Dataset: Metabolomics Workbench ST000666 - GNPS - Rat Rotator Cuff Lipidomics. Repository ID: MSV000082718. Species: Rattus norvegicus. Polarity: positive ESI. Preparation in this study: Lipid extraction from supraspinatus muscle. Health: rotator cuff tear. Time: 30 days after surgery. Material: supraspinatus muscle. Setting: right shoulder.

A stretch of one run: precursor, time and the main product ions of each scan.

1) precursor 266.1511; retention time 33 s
166.133	18
167.156	2
192.016	5
206.133	2
208.177	17
232.989	52
233.143	4
250.177	53
250.225	14
266.151	100

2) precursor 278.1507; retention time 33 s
79.053	4
109.029	7
127.042	9
166.132	4
196.877	6
207.007	6
225.017	9
232.992	41
235.136	3
243.021	9
249.186	4
250.093	4
250.177	46
261.034	8
266.058	14
266.154	100
266.177	10
266.214	7
266.246	4
278.148	44

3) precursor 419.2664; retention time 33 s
266.146	3
267.122	11
369.172	4
387.011	8
387.128	3
387.181	100
404.166	3
404.209	14
404.281	23
419.265	56

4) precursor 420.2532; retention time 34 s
119.049	1
254.980	2
265.121	1
266.175	1
267.120	2
281.107	2
283.120	4
317.044	1
337.178	2
345.145	1
351.294	1
359.164	1
369.173	2
387.022	1
387.180	29
403.169	1
404.205	6
404.254	2
404.279	4
404.297	2
418.180	3
418.239	14
418.282	4
420.251	100

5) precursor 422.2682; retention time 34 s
283.118	3
387.179	13
404.276	3
418.239	6
418.312	2
419.220	2
419.265	13
420.252	60
422.266	100

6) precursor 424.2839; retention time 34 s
387.186	6
418.232	5
419.234	4
419.267	8
420.249	46
422.225	6
422.266	100
424.278	79

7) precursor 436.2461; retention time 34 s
387.179	7
418.232	5
419.262	9
420.252	43
422.211	4
422.266	100
424.280	91
436.244	47

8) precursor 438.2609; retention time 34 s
59.064	4
239.149	3
326.192	3
387.188	10
418.230	9
419.209	5
420.252	36
422.265	73
424.141	6
424.281	96
436.247	54
436.286	5
436.307	3
436.342	4
438.262	100

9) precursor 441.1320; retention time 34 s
59.063	4
387.191	5
420.250	19
422.267	41
424.285	38
436.171	8
436.210	4
436.248	32
436.299	4
436.320	4
438.201	9
438.262	100
438.298	5
441.131	58

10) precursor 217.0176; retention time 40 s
158.013	4
174.970	3
199.146	9
217.015	100

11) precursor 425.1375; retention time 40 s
149.059	3
195.037	3
313.257	3
315.125	17
331.253	4
331.268	3
332.148	5
349.267	4
366.306	13
415.152	5
415.214	72
415.266	4
415.292	5
425.135	100

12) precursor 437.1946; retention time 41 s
195.036	4
281.141	12
315.123	5
366.298	5
397.217	5
415.211	100
425.140	43
425.286	14
425.336	6
432.232	11
432.258	5
432.334	7
437.197	59

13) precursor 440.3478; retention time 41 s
59.063	13
281.138	12
397.200	4
415.211	100
415.289	4
422.331	3
425.138	31
425.168	4
425.279	4
432.237	15
436.947	6
437.193	84
437.243	6
437.270	9
440.347	21

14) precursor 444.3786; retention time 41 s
59.063	36
281.129	6
348.227	4
379.296	4
415.214	100
417.169	4
425.096	5
425.138	31
425.367	5
432.251	13
432.285	4
432.340	6
437.196	86
437.291	4
437.380	4
439.924	4
440.195	26
440.247	4
440.273	33
440.303	6
440.325	4
440.343	21
440.362	7
444.382	40

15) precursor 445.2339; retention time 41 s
59.063	100
60.068	3
355.072	5
390.192	4
415.207	50
425.120	12
425.153	22
432.212	5
432.236	19
437.188	50
440.148	4
440.188	5
440.282	19
440.302	8
440.349	16
440.382	4

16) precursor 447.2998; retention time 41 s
59.065	10
195.036	8
239.168	3
253.088	2
273.223	5
415.204	2
437.182	24
444.367	13
444.392	4
445.243	14
445.259	10
447.296	100

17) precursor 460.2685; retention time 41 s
59.063	13
119.085	11
135.078	9
253.090	11
255.209	14
281.132	4
415.214	30
440.248	4
440.279	16
440.347	5
445.261	4
447.198	7
447.242	13
447.297	100
447.347	13
460.266	25

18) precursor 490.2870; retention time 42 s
211.147	1
253.089	2
270.087	2
273.218	2
281.139	4
290.979	1
331.135	2
377.939	1
405.012	2
415.216	20
432.221	2
440.344	2
445.243	2
445.329	3
445.358	2
446.232	2
447.208	2
447.237	1
447.261	6
447.298	23
447.345	3
448.185	4
460.273	22
460.301	5
460.349	3
460.388	4
472.353	3
490.285	100

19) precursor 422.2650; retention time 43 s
59.062	1
105.082	2
163.076	9
172.949	2
184.079	4
214.955	2
276.963	4
277.166	1
325.104	4
360.150	2
360.175	14
360.202	6
360.247	14
360.291	1
422.270	100

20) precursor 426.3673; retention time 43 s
59.063	25
161.066	4
184.082	7
232.962	3
342.228	12
360.174	5
360.258	14
422.214	5
422.267	100
426.373	26

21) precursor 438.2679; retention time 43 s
59.064	7
239.152	8
360.186	7
360.245	5
360.273	13
360.363	3
422.270	100
422.324	5
426.149	15
426.290	29
426.319	4
426.371	28
426.404	6
438.264	32

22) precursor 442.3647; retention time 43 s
59.063	69
244.129	4
360.195	11
360.242	6
405.151	5
421.345	3
422.265	100
422.330	13
426.269	11
426.293	26
426.318	12
426.341	5
426.366	16
426.393	10
438.199	36
438.260	56
438.289	4
438.328	18
438.354	7
438.381	5
442.358	75

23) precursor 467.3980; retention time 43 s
59.063	30
239.138	6
294.131	5
360.257	9
409.347	41
422.268	87
422.299	15
426.276	8
426.294	5
426.327	7
426.360	15
426.385	13
438.194	34
438.245	10
438.267	34
438.321	34
438.365	4
442.195	4
442.252	10
442.270	20
442.365	100
467.392	30

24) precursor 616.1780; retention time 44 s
498.150	5
543.148	1
555.170	2
557.164	25
614.185	11
616.177	100

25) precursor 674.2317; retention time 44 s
498.150	6
557.165	28
614.182	19
616.178	100
674.231	13

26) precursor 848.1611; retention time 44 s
557.165	5
616.178	100
810.208	46
848.164	23

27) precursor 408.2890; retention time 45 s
59.063	22
149.025	11
347.254	21
400.233	14
400.276	9
400.292	9
400.317	14
400.341	23
408.286	100

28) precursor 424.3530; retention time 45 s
59.063	66
179.085	5
383.258	6
389.218	6
389.332	6
400.297	21
400.349	10
407.035	4
407.338	6
408.121	6
408.144	9
408.241	8
408.285	59
408.311	100
424.357	64

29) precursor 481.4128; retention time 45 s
59.064	43
370.307	3
400.301	5
408.244	7
408.281	16
408.311	27
423.360	35
424.212	12
424.281	100
424.358	35
424.387	4
481.412	82

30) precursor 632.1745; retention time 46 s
424.286	5
424.350	3
481.412	7
559.173	6
560.172	14
618.181	6
619.188	100
632.173	19

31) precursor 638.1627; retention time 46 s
481.409	7
545.154	4
559.172	5
560.174	12
570.172	4
572.157	4
614.167	4
615.187	3
618.182	7
619.184	100
632.171	38
638.157	9

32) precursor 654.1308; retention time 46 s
498.152	8
499.163	3
521.136	8
558.183	5
559.172	5
560.177	16
570.167	4
572.158	4
573.160	4
594.173	11
610.145	5
615.197	4
616.180	6
618.187	11
619.187	100
632.173	43
632.213	5

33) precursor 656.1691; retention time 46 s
424.281	12
481.412	8
481.428	3
498.150	4
521.141	19
537.117	5
556.172	3
559.173	5
560.175	18
570.179	9
573.167	6
582.164	8
594.172	21
610.115	5
610.149	17
610.195	7
614.169	14
615.187	51
616.179	15
618.183	10
619.186	100
626.162	6
632.171	42
638.159	37
654.131	11
654.153	3
654.179	9
656.171	91

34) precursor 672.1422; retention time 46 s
481.413	2
521.139	7
537.116	4
555.160	3
557.159	3
560.179	4
573.164	3
594.155	2
610.148	21
612.163	4
614.184	71
615.186	33
616.176	4
617.181	6
619.187	33
632.174	12
638.167	6
642.143	3
654.134	48
656.172	67
672.144	100

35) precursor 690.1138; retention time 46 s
521.143	5
555.162	6
610.143	15
614.183	63
615.187	12
616.176	13
618.187	5
619.186	13
632.177	11
654.134	15
656.174	27
672.141	100
672.242	9
674.147	5
690.111	36

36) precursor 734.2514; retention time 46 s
614.180	7
616.180	100
656.172	3
672.145	11
674.232	20
690.112	6
734.255	7

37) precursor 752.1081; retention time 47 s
557.167	4
616.178	100
672.146	5
674.232	12
734.250	3
752.112	17

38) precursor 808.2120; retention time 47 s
557.165	3
608.071	4
614.182	41
616.180	100
672.138	6
674.233	12
680.090	4
710.100	8
734.263	3
752.112	33
808.212	47

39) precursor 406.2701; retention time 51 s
299.271	5
317.284	24
323.211	3
334.309	22
335.262	3
335.296	63
352.111	4
352.182	3
352.243	8
352.322	100
388.278	4

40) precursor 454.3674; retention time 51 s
59.062	4
335.292	9
352.323	12
364.281	3
406.278	100
454.368	10

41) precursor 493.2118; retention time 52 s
165.030	13
175.016	18
184.073	8
217.016	11
275.073	6
321.030	6
331.131	46
339.045	7
352.319	6
364.276	7
377.091	18
387.195	18
395.099	47
405.002	6
406.272	68
406.292	22
406.330	5
422.342	8
433.156	19
451.165	100
454.156	8
454.178	11
454.265	6
454.283	13
454.357	21
454.373	10
454.392	5
493.210	82

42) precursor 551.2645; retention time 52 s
59.062	11
175.013	1
195.036	1
275.061	1
321.020	1
331.135	4
377.098	1
387.191	2
395.101	4
406.279	7
420.229	1
433.159	4
437.144	1
451.167	20
451.202	1
454.194	1
454.280	3
454.338	3
454.364	3
476.300	2
490.966	1
493.215	14
493.327	3
493.356	1
493.395	1
493.418	1
549.519	1
551.265	100

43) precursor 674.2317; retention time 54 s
498.152	3
557.164	18
614.182	22
616.178	100
674.230	15

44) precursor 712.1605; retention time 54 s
557.162	12
614.180	28
616.178	100
652.136	4
670.146	5
674.229	13
712.159	7

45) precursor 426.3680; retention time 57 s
59.063	50
350.305	2
365.137	4
381.111	40
381.256	2
426.371	100

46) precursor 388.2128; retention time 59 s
151.112	3
163.075	18
189.165	4
224.205	3
233.190	5
247.207	8
303.269	14
313.249	4
315.137	7
321.276	6
331.264	48
335.293	11
343.155	10
343.170	4
348.290	77
349.275	100
352.324	7
353.263	4
366.141	89
366.301	99
371.198	13
371.308	4
388.215	81

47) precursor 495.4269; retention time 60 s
59.063	19
184.074	1
315.136	1
331.266	2
335.297	2
348.294	2
349.276	3
366.140	4
366.302	3
371.196	1
371.316	1
385.312	1
388.213	8
388.284	14
388.341	2
393.008	1
402.338	2
419.367	1
420.344	2
437.374	31
495.428	100

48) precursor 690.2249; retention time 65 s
184.073	27
537.113	3
557.163	4
571.159	6
573.159	5
586.171	6
610.142	13
614.180	6
616.178	76
617.178	13
618.186	4
630.166	60
632.173	100
632.223	3
642.120	3
654.139	7
672.142	54

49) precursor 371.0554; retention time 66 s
59.064	11
116.968	5
184.854	5
195.036	57
212.236	13
256.261	3
268.263	9
268.949	5
274.274	79
304.172	3
304.263	4
304.301	100
310.997	5
318.291	5
329.005	13
336.295	4
353.321	5
371.054	44

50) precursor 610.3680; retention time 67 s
184.072	66
416.336	4
468.310	5
476.315	8
494.325	98
610.372	100

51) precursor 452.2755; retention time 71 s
149.023	70
150.022	3
205.084	10
219.059	8
239.150	7
279.096	19
279.109	3
279.160	25
291.167	4
311.255	18
311.279	7
391.087	4
392.316	100
411.273	6
434.277	4
452.269	11
